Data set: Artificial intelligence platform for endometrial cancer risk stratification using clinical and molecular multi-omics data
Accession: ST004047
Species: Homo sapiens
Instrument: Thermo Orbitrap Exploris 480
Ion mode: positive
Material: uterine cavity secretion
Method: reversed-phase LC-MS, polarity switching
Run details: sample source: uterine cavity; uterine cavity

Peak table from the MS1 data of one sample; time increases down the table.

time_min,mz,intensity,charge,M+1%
0.68,218.100,1.9e6,-,-
0.68,452.775,1.9e6,-,-
0.68,116.891,1.9e6,-,-
0.68,280.865,1.8e6,-,-
0.68,178.946,1.8e6,-,-
0.68,412.756,1.7e6,-,-
0.68,302.913,1.7e6,-,-
0.68,438.798,1.7e6,-,-
0.68,474.822,1.6e6,-,-
0.68,450.778,1.6e6,-,-
0.68,478.786,1.5e6,-,-
0.68,592.737,1.5e6,-,-
0.68,516.807,1.5e6,-,-
0.68,454.772,1.4e6,-,-
0.68,318.886,1.3e6,-,-
0.68,428.730,1.2e6,-,-
0.68,240.878,1.2e6,-,-
0.68,289.936,1.1e6,-,-
0.68,235.057,1.1e6,-,-
0.68,362.868,1.1e6,-,-
0.68,732.699,1.1e6,-,-
0.68,376.845,1.0e6,-,-
0.68,270.829,1.0e6,-,-
0.68,534.778,9.7e5,-,-
0.68,616.782,9.1e5,-,-
0.68,398.780,8.7e5,-,-
0.68,800.725,6.8e5,-,-
0.68,178.925,5.6e5,-,-
0.69,104.103,1.7e6,-,-
0.69,268.832,1.6e6,-,-
0.69,265.931,1.3e6,-,-
0.69,296.839,1.2e6,-,-
0.69,294.842,1.1e6,-,-
0.69,177.025,1.1e6,-,-
0.69,239.920,1.1e6,-,-
0.69,578.760,1.1e6,-,-
0.69,84.911,1.1e6,-,-
0.69,359.835,9.4e5,-,-
0.69,361.833,9.4e5,-,-
0.69,345.859,9.1e5,-,-
0.69,355.047,8.8e5,-,-
0.69,367.906,8.5e5,-,-
0.69,501.795,8.1e5,-,-
0.69,192.999,8.1e5,-,-
0.69,323.889,7.7e5,-,-
0.69,281.905,7.5e5,-,-
0.69,383.880,6.8e5,-,-
0.69,259.965,6.7e5,-,-
0.69,385.877,6.6e5,-,-
0.69,289.976,6.4e5,-,-
0.69,325.887,5.9e5,-,-
0.70,185.960,1.0e7,-,-
0.70,225.035,6.4e6,-,-
0.70,201.934,4.2e6,-,-
0.70,223.946,3.8e6,-,-
0.70,221.019,3.6e6,-,-
0.70,120.003,2.7e6,-,-
0.70,333.992,2.7e6,-,-
0.70,309.948,2.5e6,-,-
0.70,228.037,2.3e6,-,-
0.70,285.903,1.9e6,-,-
0.70,150.014,1.9e6,-,-
0.70,325.921,1.5e6,-,-
0.70,298.025,1.5e6,-,-
0.70,168.964,1.3e6,-,-
0.70,251.989,1.3e6,-,-
0.70,149.993,1.3e6,-,-
0.70,285.996,1.2e6,-,-
0.70,135.977,1.2e6,-,-
0.70,303.874,1.1e6,-,-
0.70,165.988,1.1e6,-,-
0.70,243.919,1.1e6,-,-
0.70,349.966,1.0e6,-,-
0.70,222.988,1.0e6,-,-
0.70,311.944,8.5e5,-,-
0.70,343.861,8.4e5,-,-
0.70,187.958,8.2e5,-,-
0.70,203.932,7.1e5,-,-
0.70,275.939,5.9e5,-,-
0.71,125.021,6.6e6,-,-
0.71,200.068,6.3e6,1,10
0.71,207.972,5.9e6,-,-
0.71,207.014,5.6e6,-,-
0.71,221.186,4.8e6,-,-
0.71,164.029,3.9e6,-,-
0.71,134.019,3.8e6,-,-
0.71,180.003,1.8e6,-,-
0.71,104.102,1.4e6,-,-
0.71,316.982,1.3e6,-,-
0.71,332.039,1.2e6,-,-
0.71,205.068,1.2e6,-,-
0.71,361.003,1.1e6,-,-
0.71,227.945,1.1e6,-,-
0.71,260.027,1.0e6,-,-
0.71,220.067,1.0e6,-,-
0.71,142.047,1.0e6,-,-
0.71,287.900,1.0e6,-,-
0.71,124.937,9.2e5,-,-
0.71,238.045,7.6e5,-,-
0.71,383.116,7.6e5,-,-
0.71,155.068,7.4e5,-,-
0.71,374.941,6.6e5,-,-
0.71,241.009,6.4e5,-,-
0.71,155.043,5.9e5,-,-
0.72,169.058,6.7e6,-,-
0.72,257.147,4.1e6,-,-
0.72,151.048,3.6e6,-,-
0.72,185.990,2.0e6,-,-
0.72,74.097,1.9e6,-,-
0.72,348.012,1.0e6,-,-
0.72,246.095,9.8e5,-,-
0.72,267.046,9.6e5,-,-
0.72,137.071,9.2e5,-,-
0.72,332.956,7.3e5,-,-
0.72,150.000,5.7e5,-,-
0.73,138.053,1.0e7,-,-
0.73,176.041,8.7e6,-,-
0.73,206.055,7.3e6,1,9
0.73,160.034,6.9e6,-,-
0.73,192.024,6.3e6,1,7
0.73,152.022,4.5e6,-,-
0.73,83.022,2.9e6,-,-
0.73,164.008,2.9e6,-,-
0.73,287.939,2.8e6,-,-
0.73,260.053,2.6e6,-,-
0.73,198.085,2.0e6,-,-
0.73,207.998,1.8e6,-,-
0.73,287.245,1.2e6,-,-
0.73,173.042,1.2e6,-,-
0.73,201.964,1.2e6,-,-
0.73,146.982,9.8e5,-,-
0.73,197.981,9.6e5,-,-
0.73,163.978,9.6e5,-,-
0.73,185.042,9.5e5,-,-
0.73,568.185,8.4e5,-,-
0.73,339.864,6.9e5,-,-
0.73,175.058,6.6e5,-,-
0.75,244.079,5.9e6,-,-
0.75,146.118,5.4e6,-,-
0.75,170.042,4.3e6,-,-
0.75,152.032,4.2e6,-,-
0.75,103.039,3.2e6,-,-
0.75,585.117,3.0e6,1,23
0.75,115.037,2.8e6,-,-
0.75,229.980,2.1e6,-,-
0.75,222.029,2.0e6,-,-
0.75,133.074,1.8e6,-,-
0.75,601.091,1.6e6,-,-
0.75,310.057,1.3e6,-,-
0.75,185.032,1.2e6,-,-
0.75,172.884,1.1e6,-,-
0.75,241.030,1.1e6,-,-
0.75,674.155,1.0e6,-,-
0.75,422.106,9.7e5,-,-
0.75,354.077,9.3e5,-,-
0.75,423.064,7.4e5,-,-
0.75,331.111,7.3e5,-,-
0.75,174.113,6.6e5,-,-
0.75,479.747,6.2e5,-,-
0.75,345.897,6.2e5,-,-
0.75,163.109,5.3e5,-,-
0.75,439.038,5.2e5,-,-
0.76,70.065,9.7e6,1,11
0.76,144.102,7.7e6,-,-
0.76,133.080,6.3e6,-,-
0.76,705.185,4.1e6,1,25
0.76,176.128,3.2e6,-,-
0.76,747.170,2.4e6,-,-
0.76,301.877,1.5e6,-,-
0.76,399.144,1.4e6,-,-
0.76,102.091,1.4e6,-,-
0.76,196.865,1.2e6,-,-
0.76,404.686,1.1e6,-,-
0.76,335.095,9.0e5,-,-
0.76,763.143,8.5e5,-,-
0.76,749.168,8.4e5,-,-
0.76,233.063,8.1e5,-,-
0.76,76.579,7.1e5,-,-
0.76,332.987,6.6e5,-,-
0.76,535.708,6.5e5,-,-
0.76,303.913,6.2e5,-,-
0.77,134.027,8.7e6,-,-
0.77,88.022,7.2e6,-,-
0.77,147.076,7.1e6,-,-
0.77,252.078,3.3e6,-,-
0.77,263.074,2.1e6,-,-
0.77,256.821,2.1e6,-,-
0.77,120.066,2.1e6,-,-
0.77,175.108,1.8e6,-,-
0.77,74.060,1.4e6,-,-
0.77,272.795,1.2e6,-,-
0.77,448.668,9.4e5,-,-
0.77,258.818,9.3e5,-,-
0.77,288.769,9.2e5,-,-
0.77,522.600,8.7e5,-,-
0.77,129.066,8.6e5,-,-
0.77,159.076,8.4e5,-,-
0.77,279.048,8.3e5,-,-
0.77,477.750,7.9e5,-,-
0.77,104.071,7.7e5,-,-
